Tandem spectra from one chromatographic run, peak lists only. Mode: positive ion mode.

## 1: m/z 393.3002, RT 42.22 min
s (15–50 %): 149.023 / 153.073 / 276.203 / 281.176 / 324.211 / 350.256 / 364.335
vs (> 50 %): 305.152 / 393.298

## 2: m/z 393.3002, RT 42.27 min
s (15–50 %): 108.083 / 138.088 / 179.059 / 211.128 / 229.134
vs (> 50 %): 123.115 / 149.032 / 175.072 / 225.038 / 251.047 / 391.191

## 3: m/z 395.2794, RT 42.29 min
w (≤ 4 %): 281.171
m (4–15 %): 135.118 / 153.130 / 211.132 / 261.125 / 318.283 / 393.297
s (15–50 %): 395.274
vs (> 50 %): 393.209

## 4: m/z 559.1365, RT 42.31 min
w (≤ 4 %): 357.064
vs (> 50 %): 559.129

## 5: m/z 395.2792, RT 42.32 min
w (≤ 4 %): 379.305 / 393.296
m (4–15 %): 137.134 / 195.123 / 207.126 / 211.132 / 281.179 / 335.280 / 392.235
vs (> 50 %): 393.208

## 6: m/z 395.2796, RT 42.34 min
m (4–15 %): 211.130 / 325.209 / 362.268 / 393.071 / 393.297
vs (> 50 %): 393.207

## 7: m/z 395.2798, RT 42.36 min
w (≤ 4 %): 281.170
m (4–15 %): 115.087 / 183.115 / 211.131 / 259.131 / 280.121 / 393.289
s (15–50 %): 395.274
vs (> 50 %): 393.206

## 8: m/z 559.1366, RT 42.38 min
w (≤ 4 %): 357.064
vs (> 50 %): 559.130

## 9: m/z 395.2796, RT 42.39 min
m (4–15 %): 169.044 / 211.133 / 281.173 / 309.281 / 327.232 / 329.267 / 393.290
s (15–50 %): 395.279
vs (> 50 %): 393.208

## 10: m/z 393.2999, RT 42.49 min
vs (> 50 %): 120.985 / 391.197 / 393.295

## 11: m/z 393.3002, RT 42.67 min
vs (> 50 %): 112.051 / 150.026 / 281.170 / 282.172 / 320.298 / 379.315 / 391.194

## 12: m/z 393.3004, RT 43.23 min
s (15–50 %): 184.076 / 217.066 / 282.185 / 327.220 / 391.160 / 391.260
vs (> 50 %): 393.300

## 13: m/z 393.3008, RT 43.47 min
s (15–50 %): 281.162 / 321.140
vs (> 50 %): 120.988 / 149.019 / 184.071 / 390.353 / 391.143

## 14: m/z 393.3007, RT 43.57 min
s (15–50 %): 169.043 / 282.170 / 391.198
vs (> 50 %): 149.021

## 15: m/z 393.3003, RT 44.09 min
s (15–50 %): 158.963 / 281.140 / 298.277
vs (> 50 %): 149.024 / 282.171 / 393.295

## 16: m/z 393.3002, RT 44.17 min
s (15–50 %): 178.994 / 281.174 / 327.223
vs (> 50 %): 391.194

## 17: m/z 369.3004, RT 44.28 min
m (4–15 %): 111.051 / 173.076 / 227.129 / 305.153 / 324.332 / 354.280
vs (> 50 %): 369.297

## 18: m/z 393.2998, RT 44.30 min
s (15–50 %): 281.176
vs (> 50 %): 282.170 / 287.119 / 302.076 / 389.695 / 391.210

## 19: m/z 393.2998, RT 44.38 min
s (15–50 %): 123.111 / 137.056 / 149.021 / 243.022 / 281.159 / 291.064 / 391.186
vs (> 50 %): 393.300

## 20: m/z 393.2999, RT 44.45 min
s (15–50 %): 158.968 / 214.260 / 218.916 / 281.176
vs (> 50 %): 149.023 / 393.297

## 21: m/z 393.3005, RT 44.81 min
vs (> 50 %): 268.042 / 281.166 / 391.147

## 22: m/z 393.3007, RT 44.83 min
s (15–50 %): 121.026 / 149.019 / 169.052 / 265.035 / 281.171 / 317.214 / 391.190
vs (> 50 %): 99.903 / 199.147 / 260.122 / 325.142 / 393.297

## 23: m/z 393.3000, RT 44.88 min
vs (> 50 %): 149.028 / 391.265 / 393.302

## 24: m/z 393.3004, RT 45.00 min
s (15–50 %): 149.018 / 214.186 / 247.096 / 373.278
vs (> 50 %): 393.299

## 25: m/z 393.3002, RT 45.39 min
vs (> 50 %): 120.987 / 149.025 / 197.071 / 281.161 / 327.219 / 391.191 / 393.300

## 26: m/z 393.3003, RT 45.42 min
s (15–50 %): 106.099 / 223.140 / 248.198 / 252.986 / 281.179 / 309.150 / 329.240 / 377.200 / 391.199
vs (> 50 %): 327.225 / 393.295

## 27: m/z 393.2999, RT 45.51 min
vs (> 50 %): 149.027 / 192.117 / 271.174 / 281.176 / 312.318 / 327.232 / 391.193

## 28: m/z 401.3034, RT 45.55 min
m (4–15 %): 90.978 / 129.990 / 158.965 / 284.272 / 311.298
s (15–50 %): 399.309
vs (> 50 %): 401.298

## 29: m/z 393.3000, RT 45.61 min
vs (> 50 %): 123.116 / 191.027 / 259.094 / 327.226 / 391.189 / 391.285

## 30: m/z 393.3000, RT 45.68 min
vs (> 50 %): 120.983 / 391.201

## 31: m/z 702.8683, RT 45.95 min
w (≤ 4 %): 159.965 / 228.956 / 242.924 / 295.949 / 434.929 / 498.905 / 552.439
m (4–15 %): 294.941 / 362.927 / 430.919
s (15–50 %): 158.964
vs (> 50 %): 226.953

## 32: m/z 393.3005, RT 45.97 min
vs (> 50 %): 93.067 / 149.025 / 237.114 / 391.193

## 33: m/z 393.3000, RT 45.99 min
s (15–50 %): 123.939
vs (> 50 %): 120.994 / 148.979 / 149.025 / 278.115

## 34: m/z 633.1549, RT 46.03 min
w (≤ 4 %): 225.057 / 296.955 / 357.066 / 358.067 / 397.275 / 430.919 / 631.433
m (4–15 %): 228.956 / 294.940 / 362.926
s (15–50 %): 158.963
vs (> 50 %): 226.951 / 633.148

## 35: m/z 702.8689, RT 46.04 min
w (≤ 4 %): 159.967 / 211.017 / 227.951 / 232.897 / 359.060 / 363.934 / 432.923 / 498.904 / 541.139 / 633.134 / 634.406 / 635.151 / 656.133 / 657.129
m (4–15 %): 430.914 / 634.155
s (15–50 %): 158.964 / 294.940 / 362.926
vs (> 50 %): 226.951

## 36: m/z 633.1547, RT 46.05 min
w (≤ 4 %): 160.972 / 223.062 / 227.001 / 287.001 / 301.053 / 313.180 / 355.061 / 356.074 / 359.067 / 374.102 / 397.272
m (4–15 %): 227.952 / 294.940 / 357.067 / 362.921
s (15–50 %): 158.963
vs (> 50 %): 226.949

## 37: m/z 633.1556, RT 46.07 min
w (≤ 4 %): 90.980 / 224.052 / 228.952 / 264.274 / 287.008 / 299.059 / 358.054 / 359.031 / 361.016 / 428.302 / 631.439
m (4–15 %): 223.057 / 227.950 / 294.939 / 355.068 / 356.069 / 357.065 / 362.924
s (15–50 %): 158.963
vs (> 50 %): 226.949

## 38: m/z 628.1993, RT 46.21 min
m (4–15 %): 225.043 / 266.998 / 281.048 / 297.079 / 300.061 / 301.056 / 341.016 / 358.066 / 360.023 / 372.099 / 373.093 / 430.089
s (15–50 %): 224.061 / 285.008 / 299.060 / 356.069 / 357.067 / 359.025 / 371.100 / 429.086
vs (> 50 %): 223.062 / 355.069

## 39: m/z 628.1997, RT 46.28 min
m (4–15 %): 167.054 / 224.065 / 225.046 / 286.009 / 297.086 / 300.061 / 301.064 / 341.017 / 358.068 / 361.029 / 373.092 / 429.090 / 430.087
s (15–50 %): 223.063 / 281.051 / 285.009 / 299.063 / 357.067 / 359.027 / 371.101
vs (> 50 %): 355.071 / 356.073

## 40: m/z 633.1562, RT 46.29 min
w (≤ 4 %): 158.963 / 294.938 / 355.071 / 356.068 / 357.067
m (4–15 %): 226.951
vs (> 50 %): 633.150

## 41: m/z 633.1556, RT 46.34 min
w (≤ 4 %): 149.045 / 223.061 / 224.063 / 227.957 / 267.001 / 294.938 / 300.062 / 355.065 / 357.067 / 358.067 / 362.926 / 373.094 / 397.270 / 430.911
m (4–15 %): 158.963
s (15–50 %): 226.952
vs (> 50 %): 633.150

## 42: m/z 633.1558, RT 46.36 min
w (≤ 4 %): 90.975 / 224.070 / 227.955 / 228.960 / 295.938 / 313.180 / 355.072 / 356.070 / 357.071 / 358.054 / 359.057 / 362.929 / 397.268
m (4–15 %): 158.963 / 294.938
s (15–50 %): 226.951
vs (> 50 %): 633.149

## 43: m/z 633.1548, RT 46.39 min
w (≤ 4 %): 156.975 / 159.965 / 226.011 / 228.955 / 355.070 / 356.066 / 357.066 / 372.103 / 373.094 / 397.277 / 631.437
m (4–15 %): 227.956 / 294.937 / 362.923
s (15–50 %): 158.964
vs (> 50 %): 226.951 / 633.149

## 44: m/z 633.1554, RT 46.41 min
w (≤ 4 %): 227.950 / 430.907
m (4–15 %): 294.938 / 362.925
s (15–50 %): 158.963
vs (> 50 %): 226.950 / 633.150

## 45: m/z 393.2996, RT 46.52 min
s (15–50 %): 391.316
vs (> 50 %): 393.296

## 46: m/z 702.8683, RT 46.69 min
w (≤ 4 %): 159.966 / 295.940 / 565.271 / 566.880 / 610.554
m (4–15 %): 227.954 / 430.913
s (15–50 %): 158.963 / 294.939 / 362.923
vs (> 50 %): 226.950

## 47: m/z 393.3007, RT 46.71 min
s (15–50 %): 140.035 / 315.813 / 391.202 / 391.324
vs (> 50 %): 149.022

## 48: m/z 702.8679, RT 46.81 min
w (≤ 4 %): 160.974 / 660.278 / 699.623
m (4–15 %): 158.965 / 227.955 / 362.927 / 430.914
s (15–50 %): 294.938
vs (> 50 %): 226.951

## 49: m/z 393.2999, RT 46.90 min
vs (> 50 %): 281.174

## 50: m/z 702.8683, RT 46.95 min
w (≤ 4 %): 137.058 / 243.937 / 333.207 / 364.943 / 378.909 / 498.899 / 633.151 / 699.923
m (4–15 %): 227.953 / 430.910
s (15–50 %): 158.963 / 294.938 / 362.929
vs (> 50 %): 226.951

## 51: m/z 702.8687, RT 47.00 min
w (≤ 4 %): 227.956 / 228.954 / 295.945 / 363.929 / 498.905
m (4–15 %): 430.909
s (15–50 %): 158.964 / 294.939 / 362.927
vs (> 50 %): 226.952

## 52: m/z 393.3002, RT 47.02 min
s (15–50 %): 95.084 / 167.041 / 391.201
vs (> 50 %): 149.025 / 393.298

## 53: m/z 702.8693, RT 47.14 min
w (≤ 4 %): 216.925 / 222.089 / 228.951 / 270.974 / 363.929 / 437.172 / 437.201 / 656.125
m (4–15 %): 158.964 / 227.954 / 430.913
s (15–50 %): 294.938 / 362.926
vs (> 50 %): 226.951

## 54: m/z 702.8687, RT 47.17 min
w (≤ 4 %): 228.959 / 363.933 / 498.895
m (4–15 %): 158.963 / 227.955 / 430.918
s (15–50 %): 294.939 / 362.925
vs (> 50 %): 226.952

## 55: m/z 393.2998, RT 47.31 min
s (15–50 %): 120.985
vs (> 50 %): 149.028 / 391.196 / 393.304

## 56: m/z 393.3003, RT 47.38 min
vs (> 50 %): 149.025 / 158.970 / 226.954 / 227.041 / 255.128 / 373.217 / 391.246

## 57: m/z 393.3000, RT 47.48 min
s (15–50 %): 281.175
vs (> 50 %): 393.296

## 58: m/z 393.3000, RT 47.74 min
s (15–50 %): 149.020 / 170.050 / 185.072 / 281.172 / 324.173
vs (> 50 %): 349.179 / 391.194 / 393.305

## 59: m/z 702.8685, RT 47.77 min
w (≤ 4 %): 90.983 / 204.185 / 295.944 / 296.938 / 328.022 / 335.220 / 359.264 / 498.903
m (4–15 %): 227.955 / 430.918
s (15–50 %): 158.964 / 294.938 / 362.928
vs (> 50 %): 226.953

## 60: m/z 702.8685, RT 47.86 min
w (≤ 4 %): 90.976 / 156.048 / 160.970 / 333.207 / 363.937
m (4–15 %): 158.964 / 227.954 / 295.941 / 430.913
s (15–50 %): 294.940 / 362.928
vs (> 50 %): 226.951

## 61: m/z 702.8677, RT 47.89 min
w (≤ 4 %): 174.936
m (4–15 %): 227.953 / 228.953 / 430.913
s (15–50 %): 158.963 / 294.939 / 362.926
vs (> 50 %): 226.952

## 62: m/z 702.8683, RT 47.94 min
w (≤ 4 %): 106.947 / 122.089 / 227.011 / 228.960 / 498.904 / 634.877
m (4–15 %): 158.963 / 227.955 / 430.913
s (15–50 %): 294.939 / 362.926
vs (> 50 %): 226.951

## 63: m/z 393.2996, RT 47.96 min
vs (> 50 %): 149.023 / 259.117 / 324.140 / 391.194 / 393.298

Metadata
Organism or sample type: Pseudomonas aeruginosa
Mass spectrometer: maXis
Preparation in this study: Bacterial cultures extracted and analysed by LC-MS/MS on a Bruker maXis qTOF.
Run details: strain: PAO1 phzF2 transposon mutant; genotype: phzF2 transposon insertion mutant; treatment: pyocyanin
Dataset: Paeruginosa PAO1 - PhzF2 metabolomics
